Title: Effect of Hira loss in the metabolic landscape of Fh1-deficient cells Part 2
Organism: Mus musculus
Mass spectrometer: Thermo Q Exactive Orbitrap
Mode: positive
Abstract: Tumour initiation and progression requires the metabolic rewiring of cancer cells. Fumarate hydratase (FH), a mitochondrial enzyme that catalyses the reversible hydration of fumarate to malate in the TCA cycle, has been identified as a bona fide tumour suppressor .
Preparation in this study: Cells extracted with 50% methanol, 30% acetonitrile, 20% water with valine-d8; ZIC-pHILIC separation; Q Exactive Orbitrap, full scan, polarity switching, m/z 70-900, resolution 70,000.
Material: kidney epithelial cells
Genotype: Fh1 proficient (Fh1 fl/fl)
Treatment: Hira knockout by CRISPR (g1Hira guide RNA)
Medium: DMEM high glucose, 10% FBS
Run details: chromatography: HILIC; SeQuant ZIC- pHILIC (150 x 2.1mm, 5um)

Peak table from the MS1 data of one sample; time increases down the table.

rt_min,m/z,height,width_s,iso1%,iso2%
1.55,257.149,4.5e5,19,-,-
1.55,135.102,4.1e5,98,-,-
1.55,398.202,3.8e5,5,-,-
1.55,156.138,3.0e5,8,-,-
1.55,169.086,2.4e5,10,-,-
1.55,201.112,2.4e5,6,-,-
1.55,107.070,2.3e5,8,-,-
1.55,814.558,2.0e5,8,-,-
1.57,228.123,9.2e5,8,-,-
1.57,174.112,6.4e5,8,-,-
1.57,188.128,3.8e5,9,-,-
1.57,192.069,3.7e5,6,-,-
1.57,410.184,3.3e5,5,-,-
1.57,203.048,3.3e5,5,-,-
1.57,177.112,2.7e5,8,-,-
1.57,122.096,2.7e5,11,-,-
1.57,116.053,2.4e5,6,-,-
1.57,156.102,1.8e5,8,-,-
1.59,246.170,1.0e6,8,-,-
1.59,184.091,5.4e5,8,-,-
1.59,109.059,3.9e5,6,-,-
1.59,158.081,3.8e5,13,-,-
1.59,167.086,3.5e5,6,-,-
1.59,524.216,2.6e5,6,-,-
1.61,194.117,1.1e6,27,-,-
1.61,215.139,4.6e5,13,-,-
1.61,160.097,3.2e5,15,-,-
1.61,367.336,2.9e5,18,-,-
1.61,196.097,2.2e5,11,-,-
1.61,157.097,2.2e5,30,-,-
1.61,244.118,2.1e5,8,-,-
1.61,732.586,1.9e5,14,-,-
1.61,610.540,1.4e5,13,-,-
1.63,148.043,1.1e6,9,-,-
1.63,160.043,9.4e5,8,-,-
1.63,168.123,6.0e5,13,-,-
1.63,210.079,5.4e5,10,-,-
1.63,298.274,3.8e5,22,-,-
1.63,158.096,2.9e5,18,-,-
1.63,142.086,2.8e5,15,-,-
